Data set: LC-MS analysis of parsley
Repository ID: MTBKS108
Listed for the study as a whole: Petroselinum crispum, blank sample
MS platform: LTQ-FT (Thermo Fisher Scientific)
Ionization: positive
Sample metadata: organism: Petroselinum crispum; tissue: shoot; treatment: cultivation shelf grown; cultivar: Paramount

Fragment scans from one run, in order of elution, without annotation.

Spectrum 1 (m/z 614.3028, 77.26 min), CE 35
moz <- c(307.1519, 323.3777, 341.2075, 352.8059, 370.2813, 394.3094, 476.3845, 555.5990, 567.3162, 568.2447, 591.7458, 595.3989, 596.4470, 604.8983)
rel <- c(0.22, 0.15, 0.19, 0.16, 0.23, 0.17, 0.17, 0.19, 0.17, 0.26, 0.18, 1.00, 0.94, 0.24)

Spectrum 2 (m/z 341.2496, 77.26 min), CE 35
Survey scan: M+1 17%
moz <- c(247.1814, 325.2177)
rel <- c(0.01, 1.00)

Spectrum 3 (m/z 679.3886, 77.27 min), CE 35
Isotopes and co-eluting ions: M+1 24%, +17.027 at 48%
moz <- c(304.1833, 349.3778, 367.1635, 385.1746, 386.3683, 414.0756, 499.5164, 517.0815, 534.3996, 619.5009, 647.5161, 656.3950, 660.6606, 661.5988)
rel <- c(0.15, 0.41, 0.24, 0.21, 0.27, 0.15, 0.12, 0.12, 0.68, 0.29, 0.27, 0.15, 0.29, 1.00)

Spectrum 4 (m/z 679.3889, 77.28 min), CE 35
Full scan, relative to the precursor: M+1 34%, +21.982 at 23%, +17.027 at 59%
moz <- c(257.2756, 349.2441, 355.3115, 361.2838, 367.3803, 385.2003, 386.3907, 435.3839, 545.3316, 647.5591, 660.4243, 661.4526, 662.3199, 670.0143)
rel <- c(0.29, 0.32, 0.26, 0.24, 0.43, 0.31, 0.53, 0.34, 0.38, 0.27, 0.72, 1.00, 0.39, 0.43)

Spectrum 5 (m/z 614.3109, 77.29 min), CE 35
moz <- c(341.2329, 355.1055, 383.0058, 436.3614, 442.2391, 477.0514, 485.6736, 500.7281, 533.6120, 544.3410, 553.5323, 577.8402, 595.4742, 596.3895)
rel <- c(0.43, 0.24, 0.25, 0.22, 0.26, 0.28, 0.40, 0.23, 0.22, 0.24, 0.36, 0.36, 1.00, 0.84)

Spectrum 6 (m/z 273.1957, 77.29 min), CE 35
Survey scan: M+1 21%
moz <- c(130.0358, 144.0589, 145.0403, 161.0137, 162.0045, 229.2101, 256.1121, 257.1709, 265.1452)
rel <- c(0.01, 0.92, 1.00, 0.52, 0.81, 0.01, 0.09, 0.63, 0.01)

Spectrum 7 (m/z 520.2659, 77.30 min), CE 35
moz <- c(184.0421, 185.0771, 186.1092, 335.2925, 421.5117, 422.4597, 501.4387, 502.4592)
rel <- c(0.24, 0.08, 0.02, 0.21, 0.04, 0.02, 1.00, 0.22)

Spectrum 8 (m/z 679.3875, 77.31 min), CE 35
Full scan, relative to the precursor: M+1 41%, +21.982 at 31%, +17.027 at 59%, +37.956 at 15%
moz <- c(331.2187, 349.3488, 363.0547, 366.9144, 385.3528, 386.2707, 397.4291, 435.4236, 509.1456, 534.4608, 545.2282, 633.3970, 660.5184, 661.5389)
rel <- c(0.35, 0.27, 0.25, 0.57, 0.42, 0.78, 0.26, 0.27, 0.35, 0.43, 0.82, 0.27, 0.56, 1.00)

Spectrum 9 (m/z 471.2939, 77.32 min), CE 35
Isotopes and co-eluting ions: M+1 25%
moz <- c(146.9843, 201.0462, 217.2018, 218.1045, 235.2009, 309.3007, 325.3270, 343.3609, 379.3075, 399.4413, 417.3629, 430.2664, 435.4605, 453.1812)
rel <- c(0.06, 0.07, 0.19, 0.09, 0.12, 1.00, 0.08, 0.12, 0.06, 0.06, 0.25, 0.08, 0.21, 0.47)

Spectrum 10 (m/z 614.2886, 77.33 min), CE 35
moz <- c(309.3309, 341.0517, 353.3115, 369.4260, 457.1961, 476.2520, 510.1108, 525.4781, 567.2475, 568.2407, 586.4495, 595.5633, 596.4424, 604.1414)
rel <- c(0.28, 0.37, 0.18, 0.19, 0.24, 0.24, 0.18, 0.28, 0.56, 0.29, 0.18, 1.00, 0.58, 0.17)

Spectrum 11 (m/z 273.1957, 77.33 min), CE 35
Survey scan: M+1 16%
moz <- c(144.0166, 145.0988, 161.0917, 162.1001, 228.1915, 229.2472, 246.1889, 257.1889)
rel <- c(0.83, 1.00, 0.54, 0.67, 0.02, 0.01, 0.02, 0.57)

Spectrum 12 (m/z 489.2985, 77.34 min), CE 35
moz <- c(147.0211, 159.1712, 165.1088, 215.2204, 221.0748, 233.2221, 251.2560, 269.2260, 289.2514, 307.3090, 325.2853, 453.2034, 470.6812, 471.3435)
rel <- c(0.09, 0.02, 0.03, 0.11, 0.05, 0.09, 0.27, 0.04, 0.05, 0.04, 1.00, 0.02, 0.05, 0.30)

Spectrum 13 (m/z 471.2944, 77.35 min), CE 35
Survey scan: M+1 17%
moz <- c(201.0001, 217.1160, 217.9823, 235.1763, 307.3124, 309.3431, 325.2806, 343.3387, 361.2057, 379.2433, 417.3225, 430.1559, 435.3977, 453.2360)
rel <- c(0.06, 0.24, 0.07, 0.18, 0.07, 1.00, 0.13, 0.14, 0.07, 0.07, 0.33, 0.11, 0.30, 0.52)

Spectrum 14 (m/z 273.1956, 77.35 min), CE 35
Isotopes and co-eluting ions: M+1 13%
moz <- c(129.9969, 144.0038, 144.9998, 161.0016, 162.0999, 246.2056, 256.1761, 257.1701)
rel <- c(0.02, 0.81, 1.00, 0.54, 0.73, 0.01, 0.12, 0.60)

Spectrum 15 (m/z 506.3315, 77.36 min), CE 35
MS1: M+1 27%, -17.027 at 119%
moz <- c(327.1594, 381.2802, 397.3137, 402.2471, 407.8514, 432.4362, 435.7822, 438.6903, 442.9766, 448.5443, 460.0505, 471.4153, 488.0160, 488.8340)
rel <- c(0.21, 0.11, 0.11, 0.09, 0.09, 0.18, 0.19, 0.23, 0.09, 0.12, 0.09, 0.97, 1.00, 0.79)

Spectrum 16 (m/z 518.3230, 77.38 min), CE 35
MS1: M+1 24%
moz <- c(184.0500, 500.3898)
rel <- c(0.29, 1.00)

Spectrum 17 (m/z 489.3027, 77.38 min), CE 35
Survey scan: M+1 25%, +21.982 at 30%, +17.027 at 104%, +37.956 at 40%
moz <- c(147.0367, 165.1215, 215.1904, 221.1118, 233.1046, 251.2640, 269.1129, 289.2520, 307.2540, 325.3317, 359.3836, 453.2785, 461.5439, 471.3166)
rel <- c(0.11, 0.02, 0.13, 0.07, 0.09, 0.27, 0.06, 0.05, 0.07, 1.00, 0.03, 0.02, 0.02, 0.39)

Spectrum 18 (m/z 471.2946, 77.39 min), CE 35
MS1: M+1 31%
moz <- c(215.1055, 217.1933, 235.2389, 259.2451, 309.2542, 325.2650, 343.3222, 361.2589, 379.2376, 417.3876, 429.9674, 435.3045, 452.7561, 453.4081)
rel <- c(0.07, 0.25, 0.22, 0.06, 1.00, 0.12, 0.15, 0.07, 0.07, 0.33, 0.11, 0.29, 0.09, 0.40)

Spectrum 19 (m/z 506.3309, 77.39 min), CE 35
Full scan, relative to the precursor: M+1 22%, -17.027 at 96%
moz <- c(161.1955, 327.1343, 359.0695, 360.3730, 401.7027, 407.4145, 435.2369, 448.3934, 455.5283, 470.8231, 471.5329, 488.4517, 489.1664, 497.4297)
rel <- c(0.09, 0.64, 0.10, 0.08, 0.10, 0.11, 0.09, 0.15, 0.12, 0.38, 1.00, 0.72, 0.15, 0.12)

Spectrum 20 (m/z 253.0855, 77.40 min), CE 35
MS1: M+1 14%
moz <- c(129.1081, 150.9648, 152.0912, 175.1265, 177.0128, 185.2093, 196.9889, 210.9558, 217.0887, 225.1144, 234.1034, 235.2038, 238.2585, 239.0954)
rel <- c(0.13, 1.00, 0.10, 0.09, 0.07, 0.05, 0.12, 0.05, 0.05, 0.16, 0.05, 0.29, 0.09, 0.06)

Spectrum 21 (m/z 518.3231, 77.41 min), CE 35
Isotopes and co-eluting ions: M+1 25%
moz <- c(184.0274, 500.3568)
rel <- c(0.31, 1.00)

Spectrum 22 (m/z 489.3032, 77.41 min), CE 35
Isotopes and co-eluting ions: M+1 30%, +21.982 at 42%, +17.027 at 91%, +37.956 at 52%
moz <- c(147.0496, 165.0554, 187.0490, 215.2229, 221.0499, 233.2056, 235.1223, 251.2872, 269.1702, 307.3383, 325.3065, 359.2362, 443.4984, 471.2656)
rel <- c(0.13, 0.02, 0.02, 0.14, 0.03, 0.11, 0.02, 0.23, 0.04, 0.03, 1.00, 0.05, 0.03, 0.32)

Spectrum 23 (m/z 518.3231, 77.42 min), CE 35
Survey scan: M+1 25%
moz <- c(183.9978, 185.0805, 271.1671, 421.4032, 500.3783, 501.4840)
rel <- c(0.50, 0.05, 0.02, 0.12, 0.83, 1.00)

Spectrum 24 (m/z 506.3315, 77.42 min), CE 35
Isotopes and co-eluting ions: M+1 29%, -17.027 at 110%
moz <- c(235.1421, 327.1769, 371.3342, 377.8890, 432.3754, 441.2848, 446.4422, 448.4106, 464.8269, 468.7221, 471.2680, 488.1784, 489.1191, 497.5569)
rel <- c(0.08, 0.49, 0.09, 0.12, 0.09, 0.10, 0.17, 0.18, 0.09, 0.13, 1.00, 0.97, 0.27, 0.24)

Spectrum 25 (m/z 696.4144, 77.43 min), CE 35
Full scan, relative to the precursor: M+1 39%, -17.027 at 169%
moz <- c(337.3656, 385.2431, 477.8895, 516.6843, 541.4263, 607.5893, 619.9553, 636.3871, 649.9095, 660.4857, 664.5595, 667.5061, 677.5648, 678.6848)
rel <- c(0.13, 0.12, 0.13, 0.21, 0.18, 0.11, 0.13, 0.12, 0.27, 0.19, 0.38, 0.11, 1.00, 0.37)

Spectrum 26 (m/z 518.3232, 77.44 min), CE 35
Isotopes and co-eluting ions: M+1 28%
moz <- c(184.0977, 500.3795)
rel <- c(0.30, 1.00)

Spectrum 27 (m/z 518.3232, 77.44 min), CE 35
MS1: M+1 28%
moz <- c(184.1184, 185.0714, 258.1547, 271.2408, 335.3103, 421.4530, 500.4222, 501.5093)
rel <- c(0.60, 0.08, 0.01, 0.02, 0.01, 0.17, 0.91, 1.00)

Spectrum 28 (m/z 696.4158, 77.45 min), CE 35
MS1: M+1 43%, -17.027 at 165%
moz <- c(337.3654, 351.2813, 355.0767, 477.8560, 508.4440, 541.4342, 578.0490, 598.1703, 622.8350, 636.1754, 642.3652, 663.7209, 677.2330, 678.3489)
rel <- c(0.14, 0.20, 0.50, 0.18, 0.15, 0.28, 0.18, 0.18, 0.20, 0.14, 0.15, 0.14, 0.53, 1.00)

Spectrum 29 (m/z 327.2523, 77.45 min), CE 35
moz <- c(128.9315, 143.0069, 155.1303, 174.9716, 213.1202, 217.1896, 227.2020, 235.1806, 237.2534, 249.2043, 250.9539, 253.0731, 291.2575, 309.1756)
rel <- c(0.04, 0.04, 0.03, 0.06, 0.03, 0.14, 0.03, 0.35, 0.03, 0.07, 0.13, 0.05, 0.05, 1.00)

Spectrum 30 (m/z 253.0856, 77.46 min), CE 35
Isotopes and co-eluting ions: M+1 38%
moz <- c(128.8998, 151.0042, 152.0689, 174.9586, 176.9323, 179.1035, 184.9344, 195.0696, 212.1372, 217.1440, 225.1678, 235.0708, 238.1174, 251.2207)
rel <- c(0.05, 1.00, 0.03, 0.07, 0.05, 0.03, 0.05, 0.03, 0.04, 0.06, 0.12, 0.23, 0.17, 0.03)

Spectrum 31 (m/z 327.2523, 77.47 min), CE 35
moz <- c(137.1551, 143.0564, 175.0617, 213.2360, 217.2508, 227.1698, 235.2581, 237.1642, 249.1945, 250.9622, 253.0013, 281.2121, 291.1888, 309.2266)
rel <- c(0.03, 0.04, 0.03, 0.04, 0.19, 0.04, 0.35, 0.04, 0.07, 0.17, 0.06, 0.04, 0.04, 1.00)

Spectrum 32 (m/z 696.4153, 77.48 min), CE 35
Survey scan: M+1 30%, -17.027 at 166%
moz <- c(367.3094, 499.2729, 515.7169, 516.7958, 534.5237, 552.4112, 564.7471, 610.2526, 624.5211, 653.9089, 660.4526, 677.5063, 678.7033, 681.4189)
rel <- c(0.20, 0.18, 0.18, 0.26, 0.21, 0.19, 0.28, 0.17, 0.16, 0.17, 0.23, 1.00, 0.48, 0.16)

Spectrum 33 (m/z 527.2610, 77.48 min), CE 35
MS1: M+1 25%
moz <- c(275.0911, 291.1559, 293.2325, 323.2546, 350.8947, 359.2696, 409.1853, 439.1980, 446.4229, 467.2849, 481.1451, 488.9033, 508.3620, 509.2867)
rel <- c(0.17, 0.24, 0.27, 0.26, 0.39, 0.16, 0.19, 0.15, 0.16, 0.20, 0.30, 0.18, 0.28, 1.00)

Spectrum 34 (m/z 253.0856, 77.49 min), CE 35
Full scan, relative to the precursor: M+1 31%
moz <- c(129.0620, 151.0000, 151.9038, 169.0651, 174.9428, 177.0038, 178.9523, 197.0826, 212.1191, 217.2573, 225.0786, 235.0491, 238.0990, 253.0833)
rel <- c(0.10, 1.00, 0.04, 0.07, 0.04, 0.06, 0.05, 0.08, 0.05, 0.14, 0.20, 0.32, 0.20, 0.40)

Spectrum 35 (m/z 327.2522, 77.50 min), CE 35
moz <- c(111.0426, 128.9482, 143.0618, 174.9843, 213.2091, 217.2261, 227.1367, 235.2335, 237.1469, 249.2320, 250.9715, 253.0252, 291.2725, 309.2206)
rel <- c(0.03, 0.04, 0.03, 0.04, 0.04, 0.19, 0.04, 0.35, 0.03, 0.05, 0.11, 0.05, 0.06, 1.00)

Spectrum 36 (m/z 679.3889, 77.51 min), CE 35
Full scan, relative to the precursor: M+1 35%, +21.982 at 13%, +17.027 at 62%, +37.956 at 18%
moz <- c(306.2653, 337.9653, 367.2065, 413.2302, 489.4060, 493.9659, 516.0475, 548.0309, 566.7564, 609.3815, 650.6536, 652.0493, 661.4585, 662.3870)
rel <- c(0.32, 0.29, 0.33, 0.29, 0.38, 0.38, 0.27, 0.30, 0.25, 0.24, 0.29, 0.52, 0.66, 1.00)

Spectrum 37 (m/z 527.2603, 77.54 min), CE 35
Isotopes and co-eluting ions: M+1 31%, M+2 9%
moz <- c(209.2112, 275.0818, 350.9885, 354.2010, 384.2055, 393.1360, 417.2309, 455.5498, 467.3351, 473.0413, 483.1308, 508.4188, 509.3903, 517.6818)
rel <- c(0.12, 0.49, 0.49, 0.10, 0.15, 0.10, 0.11, 0.17, 0.17, 0.11, 0.16, 0.17, 1.00, 0.28)

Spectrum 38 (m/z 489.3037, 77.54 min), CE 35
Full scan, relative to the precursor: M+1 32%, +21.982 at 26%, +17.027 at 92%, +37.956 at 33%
moz <- c(146.8761, 215.0623, 216.1782, 222.0406, 251.1931, 252.1705, 269.2758, 308.3415, 325.3101, 359.7693, 399.7209, 431.3679, 472.3894, 473.5301)
rel <- c(0.20, 0.23, 0.08, 0.07, 0.30, 0.11, 0.11, 0.19, 1.00, 0.43, 0.10, 0.07, 0.86, 0.12)

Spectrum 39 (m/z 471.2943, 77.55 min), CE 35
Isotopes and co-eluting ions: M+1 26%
moz <- c(217.2432, 218.2065, 235.2059, 236.1743, 309.2949, 310.3555, 326.2151, 344.2509, 417.4192, 418.3407, 435.3225, 436.4556, 453.3072, 454.2688)
rel <- c(0.24, 0.23, 0.27, 0.23, 0.94, 1.00, 0.16, 0.18, 0.35, 0.47, 0.17, 0.42, 0.31, 0.82)

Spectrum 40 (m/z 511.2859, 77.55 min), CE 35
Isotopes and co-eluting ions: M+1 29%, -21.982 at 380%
moz <- c(203.1011, 259.1822, 287.0175, 311.2894, 349.2903, 406.9503, 447.2593, 474.6833, 479.2357, 483.4048, 492.5320, 493.3519, 501.8162, 502.4885)
rel <- c(1.00, 0.98, 0.39, 0.31, 0.75, 0.27, 0.22, 0.29, 0.22, 0.19, 0.62, 0.88, 0.22, 0.43)

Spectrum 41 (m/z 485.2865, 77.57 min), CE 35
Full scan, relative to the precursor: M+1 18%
moz <- c(178.9219, 199.2066, 277.1462, 305.0857, 341.2744, 401.0443, 404.1109, 434.8352, 439.1458, 449.3045, 455.3524, 467.4166, 470.7274, 476.0963)
rel <- c(0.14, 0.14, 0.29, 0.18, 0.16, 0.27, 0.14, 0.14, 0.36, 0.18, 0.19, 1.00, 0.17, 0.40)

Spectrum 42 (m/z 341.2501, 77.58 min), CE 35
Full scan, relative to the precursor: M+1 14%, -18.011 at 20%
moz <- c(109.0774, 121.0741, 135.0764, 146.9384, 149.0613, 161.0261, 173.0006, 231.2177, 245.1553, 247.2117, 281.3366, 299.2379, 305.3111, 323.2673)
rel <- c(0.02, 0.04, 0.05, 0.02, 0.02, 0.02, 0.02, 0.02, 0.02, 0.04, 0.03, 0.02, 0.03, 1.00)

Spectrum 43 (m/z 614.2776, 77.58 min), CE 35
moz <- c(351.2728, 353.0292, 361.0975, 402.3881, 414.2998, 421.6507, 438.1720, 467.2811, 531.4399, 555.8256, 567.3848, 570.1461, 595.3871, 596.4595)
rel <- c(0.20, 0.26, 0.31, 0.19, 0.18, 0.18, 0.19, 0.15, 0.22, 0.32, 0.19, 0.16, 1.00, 0.91)

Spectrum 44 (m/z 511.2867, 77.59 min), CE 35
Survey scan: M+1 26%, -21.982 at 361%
moz <- c(185.0180, 203.0651, 259.0862, 265.2777, 293.3113, 339.2114, 349.2916, 475.2755, 482.8115, 488.8019, 490.9591, 492.5535, 493.3848, 502.5797)
rel <- c(0.32, 0.88, 0.98, 0.15, 0.14, 0.13, 0.72, 0.23, 0.28, 0.15, 0.14, 0.30, 1.00, 0.22)

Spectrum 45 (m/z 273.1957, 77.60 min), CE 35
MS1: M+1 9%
moz <- c(144.0261, 161.0064, 255.0627, 256.1884)
rel <- c(1.00, 0.66, 0.01, 0.32)

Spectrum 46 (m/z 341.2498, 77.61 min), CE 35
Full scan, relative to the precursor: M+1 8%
moz <- c(109.0996, 121.0281, 135.0929, 149.1321, 161.0506, 217.1270, 231.2028, 245.0944, 247.2936, 271.2230, 281.2689, 299.2153, 305.3422, 323.2363)
rel <- c(0.03, 0.04, 0.04, 0.02, 0.02, 0.02, 0.02, 0.02, 0.07, 0.02, 0.03, 0.02, 0.03, 1.00)

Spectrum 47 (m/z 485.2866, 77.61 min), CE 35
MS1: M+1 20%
moz <- c(277.1642, 294.7485, 315.2862, 341.4160, 343.2190, 351.1961, 393.4480, 442.3143, 443.8592, 449.2222, 453.1956, 467.1784, 468.8204, 475.7022)
rel <- c(0.15, 0.13, 0.12, 0.13, 0.11, 0.12, 0.16, 0.09, 0.16, 0.23, 0.18, 1.00, 0.12, 0.16)

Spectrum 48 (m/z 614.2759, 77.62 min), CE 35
moz <- c(322.2152, 341.2982, 479.3905, 509.5448, 532.1956, 546.5848, 567.6044, 578.6520, 579.3227, 581.1736, 582.4410, 586.1858, 595.5644, 596.4010)
rel <- c(0.25, 0.54, 0.30, 0.23, 0.38, 0.24, 0.34, 0.33, 0.26, 0.34, 0.33, 0.26, 0.94, 1.00)

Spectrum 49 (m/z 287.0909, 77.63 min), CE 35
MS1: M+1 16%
moz <- c(200.9895, 202.1356, 203.0135, 215.0870)
rel <- c(0.04, 0.07, 1.00, 0.02)

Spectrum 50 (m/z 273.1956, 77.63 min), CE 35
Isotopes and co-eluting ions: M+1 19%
moz <- c(130.0498, 144.0164, 160.9765, 255.0800, 256.1904)
rel <- c(0.01, 1.00, 0.67, 0.02, 0.32)

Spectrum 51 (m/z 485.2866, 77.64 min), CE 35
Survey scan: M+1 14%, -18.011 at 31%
moz <- c(277.1191, 341.2088, 342.7960, 351.3425, 353.6687, 375.3328, 393.4825, 400.4845, 439.1737, 442.7315, 449.2900, 467.2166, 468.4058, 470.2139)
rel <- c(0.17, 0.07, 0.07, 0.09, 0.07, 0.18, 0.30, 0.08, 0.14, 0.11, 0.11, 1.00, 0.21, 0.11)

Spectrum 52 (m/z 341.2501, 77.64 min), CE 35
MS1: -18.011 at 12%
moz <- c(109.0448, 121.0092, 135.0852, 147.0201, 149.1682, 161.0370, 175.1170, 187.0652, 217.1387, 231.2737, 245.2705, 299.2122, 305.2217, 323.3414)
rel <- c(0.02, 0.04, 0.04, 0.02, 0.03, 0.02, 0.01, 0.01, 0.03, 0.02, 0.02, 0.02, 0.02, 1.00)

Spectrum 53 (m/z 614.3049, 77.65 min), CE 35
moz <- c(341.1899, 369.9437, 393.7392, 449.2137, 451.7673, 457.9859, 464.6970, 547.2106, 553.6660, 578.5478, 585.2081, 595.7328, 596.5609, 597.3868)
rel <- c(0.36, 0.16, 0.14, 0.23, 0.16, 0.17, 0.15, 0.17, 0.19, 0.14, 0.14, 1.00, 0.43, 0.18)

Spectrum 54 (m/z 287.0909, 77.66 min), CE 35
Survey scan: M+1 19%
moz <- c(201.0261, 202.2249, 202.9422, 215.0107)
rel <- c(0.04, 0.07, 1.00, 0.01)

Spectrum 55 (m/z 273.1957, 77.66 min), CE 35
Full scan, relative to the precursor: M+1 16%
moz <- c(144.0305, 161.0531, 191.2078, 255.0778, 256.2692)
rel <- c(1.00, 0.66, 0.01, 0.01, 0.34)

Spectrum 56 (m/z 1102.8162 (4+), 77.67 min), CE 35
moz <- c(363.1335, 499.0610, 610.5473, 735.9465, 940.7650, 991.9443, 1019.2544, 1021.7954, 1060.3328, 1066.5334, 1072.7516, 1084.2922, 1364.2307, 1369.0532)
rel <- c(0.19, 0.19, 0.47, 0.51, 0.36, 0.29, 0.49, 0.78, 0.33, 0.36, 0.23, 0.97, 0.54, 1.00)

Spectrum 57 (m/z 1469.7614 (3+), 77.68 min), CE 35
moz <- c(675.4467, 778.2930, 1280.5797, 1442.0952, 1818.5657)
rel <- c(0.18, 0.34, 0.46, 1.00, 0.46)

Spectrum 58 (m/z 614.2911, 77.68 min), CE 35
moz <- c(379.0686, 417.3903, 457.6962, 472.1731, 551.3852, 552.2678, 556.3392, 567.6397, 569.1954, 577.3796, 578.3832, 595.6918, 596.4141, 598.2020)
rel <- c(0.18, 0.21, 0.28, 0.23, 0.24, 0.33, 0.23, 0.21, 0.70, 0.31, 0.22, 1.00, 0.89, 0.27)

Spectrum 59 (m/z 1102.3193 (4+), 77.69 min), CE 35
moz <- c(346.1593, 370.1782, 776.2932, 788.6895, 793.6332, 908.3445, 979.9189, 1012.2676, 1075.1973, 1081.4276, 1084.6685, 1268.0916, 1369.4049, 1843.1400)
rel <- c(0.13, 0.08, 0.21, 0.17, 0.23, 0.14, 1.00, 0.16, 0.14, 0.23, 0.14, 0.23, 0.12, 0.34)

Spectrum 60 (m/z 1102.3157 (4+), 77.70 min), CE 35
moz <- c(414.4763, 456.1385, 749.3960, 753.4372, 889.2339, 916.4725, 919.3667, 926.4094, 940.2809, 982.3296, 1046.1422, 1083.7812, 1084.8877, 1484.8726)
rel <- c(0.44, 0.30, 0.47, 0.44, 0.42, 0.23, 0.42, 0.94, 0.28, 0.37, 0.24, 1.00, 0.65, 0.59)

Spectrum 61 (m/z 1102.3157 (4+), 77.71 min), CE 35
moz <- c(410.2749, 604.4785, 648.1735, 793.7912, 910.7955, 940.6630, 994.6991, 1013.1434, 1066.2740, 1074.6719, 1084.0120, 1085.8698, 1243.5294, 1629.7037)
rel <- c(0.35, 0.31, 0.17, 0.40, 0.19, 0.72, 0.52, 0.33, 0.29, 0.39, 1.00, 0.56, 0.34, 0.51)

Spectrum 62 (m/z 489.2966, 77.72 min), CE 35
moz <- c(147.0524, 164.9280, 215.1200, 221.0069, 233.1729, 235.2001, 251.1920, 269.1780, 289.2765, 307.3145, 325.2822, 443.2441, 453.3041, 471.2845)
rel <- c(0.12, 0.02, 0.15, 0.04, 0.12, 0.02, 0.13, 0.03, 0.14, 0.17, 1.00, 0.02, 0.05, 0.41)

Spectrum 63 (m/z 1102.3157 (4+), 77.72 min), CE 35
moz <- c(940.5311, 1069.5627, 1084.3384, 1085.6952, 1094.0366, 1230.0865, 1326.5214, 1370.1000, 1376.5602, 1377.6224, 1425.6147, 1437.5907, 1462.5181, 1485.3328)
rel <- c(0.34, 0.52, 0.77, 1.00, 0.26, 0.21, 0.36, 0.26, 0.30, 0.31, 0.33, 0.46, 0.18, 0.20)

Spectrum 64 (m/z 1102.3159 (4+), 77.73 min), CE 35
moz <- c(400.2372, 793.4659, 832.3082, 940.4105, 947.2220, 955.4282, 978.9001, 1009.9700, 1030.0791, 1039.8221, 1072.5714, 1083.8275, 1084.6145, 1085.4363)
rel <- c(0.11, 0.26, 0.26, 0.11, 0.78, 0.45, 0.54, 0.40, 0.20, 0.10, 0.17, 0.22, 1.00, 0.37)

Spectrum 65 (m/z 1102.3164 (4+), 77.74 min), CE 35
moz <- c(876.2552, 904.7473, 915.5876, 928.3696, 940.4113, 953.5387, 1011.5792, 1026.9773, 1028.1343, 1040.2737, 1062.7676, 1073.6392, 1085.8706, 1593.6101)
rel <- c(0.30, 0.31, 0.54, 0.49, 0.83, 0.66, 1.00, 0.41, 0.38, 0.31, 0.83, 0.36, 0.33, 0.36)

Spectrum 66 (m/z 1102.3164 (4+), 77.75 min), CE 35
moz <- c(707.4435, 760.2386, 806.7526, 881.9115, 939.0953, 970.8774, 973.0283, 1006.3350, 1030.5157, 1066.1713, 1080.1204, 1085.1643, 1258.1207, 1288.0979)
rel <- c(0.45, 0.43, 0.62, 0.76, 0.52, 0.45, 0.43, 0.63, 0.60, 0.78, 0.57, 0.55, 0.71, 1.00)

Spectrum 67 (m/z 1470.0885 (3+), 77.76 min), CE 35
moz <- c(939.9392, 1146.1824, 1155.5520, 1206.6238, 1384.6890, 1508.0953)
rel <- c(1.00, 0.45, 0.10, 0.25, 0.14, 0.53)

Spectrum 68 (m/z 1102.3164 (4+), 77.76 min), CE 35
moz <- c(351.3888, 455.0459, 579.2825, 672.4162, 887.9476, 903.5355, 922.5671, 978.8038, 1016.6517, 1033.0106, 1063.6940, 1068.9851, 1069.7168, 1573.4083)
rel <- c(0.42, 0.45, 0.57, 0.42, 0.51, 1.00, 0.47, 0.49, 0.61, 0.57, 0.74, 0.96, 0.88, 0.62)

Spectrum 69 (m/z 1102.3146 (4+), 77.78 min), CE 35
moz <- c(601.7225, 779.5032, 786.3565, 919.6844, 941.7776, 988.7025, 1065.5400, 1069.6514, 1075.6761, 1084.8604, 1086.0859, 1253.6252, 1376.8730, 1379.7046)
rel <- c(0.28, 0.22, 0.62, 0.30, 0.56, 0.42, 0.19, 1.00, 0.37, 0.40, 0.30, 0.19, 0.64, 0.50)

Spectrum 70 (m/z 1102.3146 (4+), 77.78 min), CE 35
moz <- c(423.3820, 646.4259, 666.6097, 829.8320, 909.2281, 921.8440, 976.4220, 986.5222, 1058.3861, 1083.8354, 1084.8575, 1088.5083, 1297.2271, 1340.5936)
rel <- c(0.28, 0.64, 0.30, 0.41, 0.38, 0.29, 0.52, 0.30, 0.52, 0.31, 0.81, 0.64, 0.66, 1.00)

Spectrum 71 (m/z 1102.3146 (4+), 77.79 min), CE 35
moz <- c(940.6577, 1011.8000, 1016.0105, 1069.8804, 1157.3365, 1268.3794, 1301.0730, 1327.5992, 1376.7891, 1426.5353, 1432.3590, 1629.7681, 1726.8347, 1903.3679)
rel <- c(0.36, 0.20, 0.26, 1.00, 0.40, 0.35, 0.44, 0.25, 0.28, 0.15, 0.26, 0.17, 0.22, 0.16)

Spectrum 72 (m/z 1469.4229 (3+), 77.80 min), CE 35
moz <- c(636.2004, 677.7607, 1272.0779, 1438.1984, 1636.1306)
rel <- c(0.36, 0.29, 0.21, 0.37, 1.00)

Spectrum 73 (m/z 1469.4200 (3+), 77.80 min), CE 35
moz <- c(1343.8821)
rel <- c(1.00)

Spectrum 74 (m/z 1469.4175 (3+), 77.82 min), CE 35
moz <- c(665.5974, 825.1466, 1213.5193, 1262.7019, 1439.3013, 1452.9913, 1515.2717)
rel <- c(0.68, 0.12, 0.15, 1.00, 0.74, 0.15, 0.52)

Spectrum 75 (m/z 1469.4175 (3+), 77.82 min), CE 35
moz <- c(1112.5676, 1221.2566, 1361.3962, 1448.2272, 1454.6906)
rel <- c(0.47, 0.30, 1.00, 0.53, 0.32)

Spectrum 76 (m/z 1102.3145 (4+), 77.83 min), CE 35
moz <- c(906.8135, 1033.3506, 1065.5131, 1069.8922, 1084.8975, 1151.6566, 1200.8213, 1219.9834, 1328.3561, 1377.4757, 1420.6322, 1426.3126, 1594.2615, 1735.7893)
rel <- c(0.43, 0.30, 0.61, 0.79, 0.21, 0.35, 0.40, 0.29, 0.48, 1.00, 0.28, 0.67, 0.42, 0.34)

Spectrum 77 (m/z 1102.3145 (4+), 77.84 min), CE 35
moz <- c(437.1467, 749.4983, 753.8459, 780.6785, 811.4655, 949.5293, 999.4646, 1005.7632, 1058.1870, 1083.7405, 1085.1487, 1090.4525, 1439.3239, 1798.0074)
rel <- c(0.42, 0.21, 0.47, 0.57, 0.28, 0.55, 1.00, 0.58, 0.48, 0.36, 0.71, 0.55, 0.48, 0.46)

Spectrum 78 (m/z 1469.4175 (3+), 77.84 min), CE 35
moz <- c(788.6760, 802.4319, 1087.1541, 1425.9464, 1435.9933, 1688.8910, 1852.2303, 1876.2498, 1922.6215)
rel <- c(0.14, 0.23, 0.33, 0.74, 0.15, 0.82, 0.82, 1.00, 0.37)

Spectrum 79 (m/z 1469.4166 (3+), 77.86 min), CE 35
moz <- c(891.3931, 938.8345, 1029.6801, 1086.0760, 1102.1973, 1300.6595, 1425.4655, 1435.9514, 1448.2662)
rel <- c(0.20, 0.52, 0.12, 0.37, 0.33, 0.21, 0.37, 0.17, 1.00)

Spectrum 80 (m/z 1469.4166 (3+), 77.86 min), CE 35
moz <- c(721.2163, 1212.9751, 1259.2810, 1329.4823, 1408.0447, 1439.1549, 1451.8574)
rel <- c(0.69, 1.00, 0.28, 0.08, 0.12, 0.40, 0.45)

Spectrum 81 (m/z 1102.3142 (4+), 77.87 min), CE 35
moz <- c(647.7606, 797.5267, 839.2512, 888.6682, 919.6067, 969.2899, 990.8645, 1000.1461, 1002.1906, 1029.4434, 1083.5454, 1084.8300, 1085.8657, 1093.3732)
rel <- c(0.23, 0.21, 0.27, 0.35, 0.21, 0.23, 1.00, 0.23, 0.23, 0.21, 0.72, 0.74, 0.47, 0.47)

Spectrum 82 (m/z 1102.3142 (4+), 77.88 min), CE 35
moz <- c(1005.4084, 1025.8772, 1029.4712, 1065.7131, 1070.2743, 1075.0889, 1085.5839, 1235.9697, 1269.1587, 1301.2003, 1371.0920, 1377.3883, 1426.4366, 1593.8295)
rel <- c(0.23, 0.17, 0.22, 0.63, 0.85, 0.26, 0.34, 0.18, 0.20, 0.17, 0.18, 1.00, 0.76, 0.19)

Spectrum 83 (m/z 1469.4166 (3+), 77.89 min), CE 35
moz <- c(1098.6453, 1127.9595, 1357.8138, 1376.8972, 1425.8329, 1446.8695, 1580.9034, 1621.4070, 1629.7780, 1679.0775, 1735.3043, 1735.9178, 1809.1746, 1852.3158)
rel <- c(0.15, 0.12, 0.33, 0.30, 1.00, 0.41, 0.21, 0.23, 0.49, 0.51, 0.39, 0.34, 0.41, 0.18)

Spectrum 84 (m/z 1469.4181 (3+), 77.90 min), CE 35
moz <- c(691.4989, 959.4731, 1001.9327, 1174.0100, 1408.2581, 1414.5985, 1421.1954, 1423.9595, 1425.8273, 1441.4014, 1451.3201, 1624.3083)
rel <- c(0.35, 0.26, 0.34, 1.00, 0.14, 0.93, 0.20, 0.14, 0.45, 0.88, 0.45, 0.15)

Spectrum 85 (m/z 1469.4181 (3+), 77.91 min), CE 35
moz <- c(706.6301, 893.2690, 1302.5500, 1327.9949, 1368.5869, 1414.2040, 1415.6802, 1425.8860, 1426.8306, 1443.1404, 1581.4357, 1626.2692, 1735.9468, 1808.9919)
rel <- c(0.17, 0.13, 0.14, 0.38, 0.09, 0.27, 0.14, 1.00, 0.10, 0.07, 0.07, 0.35, 0.17, 0.17)

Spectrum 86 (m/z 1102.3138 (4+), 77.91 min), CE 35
moz <- c(1065.7195, 1069.8250, 1070.5265, 1151.3633, 1152.0706, 1328.1583, 1371.5895, 1377.2079, 1414.1588, 1425.9523, 1426.6783, 1487.8558, 1537.8386, 1735.2826)
rel <- c(0.67, 0.46, 0.29, 0.30, 0.24, 0.42, 0.31, 1.00, 0.19, 0.36, 0.40, 0.20, 0.19, 0.34)

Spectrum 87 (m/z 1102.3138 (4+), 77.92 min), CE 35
moz <- c(605.6475, 665.6262, 713.6333, 842.5780, 916.2139, 971.7032, 993.8645, 1028.0730, 1044.7559, 1066.9521, 1068.0735, 1083.5742, 1084.2531, 1663.8109)
rel <- c(0.54, 0.67, 0.28, 0.46, 0.31, 0.23, 0.35, 1.00, 0.87, 0.53, 0.48, 0.40, 0.67, 0.82)

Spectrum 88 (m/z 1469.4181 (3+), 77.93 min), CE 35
moz <- c(981.7469, 1135.7875, 1222.8765, 1389.1775, 1405.2944, 1442.5630, 1451.0382, 1452.0984, 1654.0150)
rel <- c(0.33, 0.16, 0.18, 0.91, 0.87, 0.12, 0.20, 1.00, 0.56)

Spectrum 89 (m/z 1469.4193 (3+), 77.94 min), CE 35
moz <- c(999.5638, 1326.4978, 1329.7437, 1432.9027, 1450.9772)
rel <- c(0.18, 0.34, 0.27, 1.00, 0.56)

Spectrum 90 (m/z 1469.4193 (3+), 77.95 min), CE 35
moz <- c(1361.8301, 1376.5779, 1377.2371, 1413.9341, 1425.8466, 1629.4733, 1630.1830, 1679.5369, 1735.0764, 1736.2216, 1808.6559, 1852.2371, 1968.9315, 1991.7853)
rel <- c(0.13, 0.23, 0.21, 0.39, 1.00, 0.16, 0.21, 0.19, 0.23, 0.27, 0.17, 0.24, 0.17, 0.16)

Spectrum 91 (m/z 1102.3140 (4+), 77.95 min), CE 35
moz <- c(1065.4557, 1066.0642, 1070.1445, 1071.3127, 1085.5408, 1178.5823, 1179.3442, 1269.0461, 1302.1267, 1357.8375, 1371.4015, 1377.4369, 1426.5049, 1537.7476)
rel <- c(0.28, 0.24, 1.00, 0.24, 0.21, 0.29, 0.25, 0.26, 0.18, 0.17, 0.16, 0.86, 0.44, 0.26)
